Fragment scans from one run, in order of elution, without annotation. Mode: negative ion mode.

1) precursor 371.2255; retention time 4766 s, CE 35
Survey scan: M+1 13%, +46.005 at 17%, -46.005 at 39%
BEGIN PEAKS
mz 285.285 y 3
mz 286.356 y 3
mz 301.224 y 4
mz 309.165 y 3
mz 311.271 y 6
mz 325.185 y 5
mz 327.146 y 7
mz 335.314 y 6
mz 352.714 y 4
mz 353.376 y 100
END PEAKS

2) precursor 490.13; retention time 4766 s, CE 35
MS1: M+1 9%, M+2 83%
BEGIN PEAKS
mz 186.933 y 2
mz 303.368 y 2
mz 443.301 y 2
mz 446.202 y 3
mz 453.016 y 3
mz 454.243 y 100
mz 455.686 y 2
mz 471.879 y 12
mz 472.807 y 6
mz 473.571 y 3
END PEAKS

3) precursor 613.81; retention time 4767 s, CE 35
BEGIN PEAKS
mz 199.075 y 31
mz 220.988 y 78
mz 524.393 y 48
mz 529.127 y 37
mz 546.224 y 30
mz 555.333 y 42
mz 565.462 y 51
mz 573.276 y 37
mz 595.393 y 100
mz 596.325 y 43
END PEAKS

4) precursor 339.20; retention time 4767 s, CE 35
BEGIN PEAKS
mz 182.946 y 31
mz 184.134 y 2
mz 239.267 y 3
mz 271.176 y 2
mz 275.262 y 3
mz 279.207 y 2
mz 295.289 y 8
mz 321.295 y 100
mz 322.674 y 3
mz 323.359 y 18
END PEAKS

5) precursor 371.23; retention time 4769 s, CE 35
BEGIN PEAKS
mz 203.006 y 4
mz 277.316 y 4
mz 313.329 y 4
mz 327.392 y 6
mz 335.042 y 11
mz 337.338 y 5
mz 339.296 y 4
mz 347.718 y 4
mz 353.229 y 100
mz 355.264 y 5
END PEAKS

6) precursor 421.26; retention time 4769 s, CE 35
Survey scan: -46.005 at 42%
BEGIN PEAKS
mz 174.175 y 18
mz 325.354 y 16
mz 339.311 y 35
mz 357.426 y 57
mz 374.978 y 25
mz 376.847 y 15
mz 383.367 y 25
mz 384.328 y 30
mz 385.288 y 33
mz 403.246 y 100
END PEAKS

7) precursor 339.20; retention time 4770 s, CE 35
BEGIN PEAKS
mz 183.032 y 18
mz 184.056 y 8
mz 198.050 y 2
mz 253.897 y 2
mz 266.974 y 3
mz 275.302 y 3
mz 293.023 y 3
mz 303.288 y 2
mz 321.240 y 100
mz 323.255 y 18
END PEAKS

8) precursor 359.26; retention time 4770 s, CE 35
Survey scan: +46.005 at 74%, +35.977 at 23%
BEGIN PEAKS
mz 283.259 y 1
mz 313.032 y 2
mz 314.896 y 2
mz 315.845 y 2
mz 323.168 y 3
mz 341.267 y 100
mz 342.368 y 6
mz 343.261 y 13
END PEAKS

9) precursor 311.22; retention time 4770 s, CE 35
BEGIN PEAKS
mz 183.039 y 100
mz 184.066 y 17
mz 197.050 y 7
mz 247.255 y 7
mz 249.249 y 10
mz 253.282 y 10
mz 265.150 y 9
mz 267.233 y 20
mz 283.197 y 6
mz 293.206 y 98
END PEAKS

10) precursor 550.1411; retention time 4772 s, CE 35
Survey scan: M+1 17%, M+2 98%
BEGIN PEAKS
mz 219.934 y 51
mz 251.016 y 12
mz 454.137 y 100
mz 490.127 y 12
mz 505.540 y 8
mz 506.334 y 7
mz 507.048 y 7
mz 513.377 y 6
mz 514.326 y 41
mz 531.808 y 13
END PEAKS

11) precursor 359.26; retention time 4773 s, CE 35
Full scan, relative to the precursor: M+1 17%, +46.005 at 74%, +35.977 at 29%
BEGIN PEAKS
mz 175.100 y 1
mz 203.066 y 3
mz 313.204 y 2
mz 317.385 y 1
mz 325.331 y 3
mz 341.254 y 100
mz 342.051 y 2
mz 343.347 y 8
END PEAKS

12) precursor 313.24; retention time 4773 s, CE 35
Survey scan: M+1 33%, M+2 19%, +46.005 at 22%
BEGIN PEAKS
mz 154.981 y 9
mz 185.009 y 16
mz 197.134 y 8
mz 201.197 y 9
mz 251.243 y 40
mz 267.313 y 18
mz 269.212 y 58
mz 293.366 y 8
mz 295.296 y 100
mz 297.210 y 14
END PEAKS

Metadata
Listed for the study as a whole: food metagenome, blank sample
MS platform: LTQ-FT (Thermo Fisher Scientific)
Sample: food: Yogurt; organism: food metagenome
Study: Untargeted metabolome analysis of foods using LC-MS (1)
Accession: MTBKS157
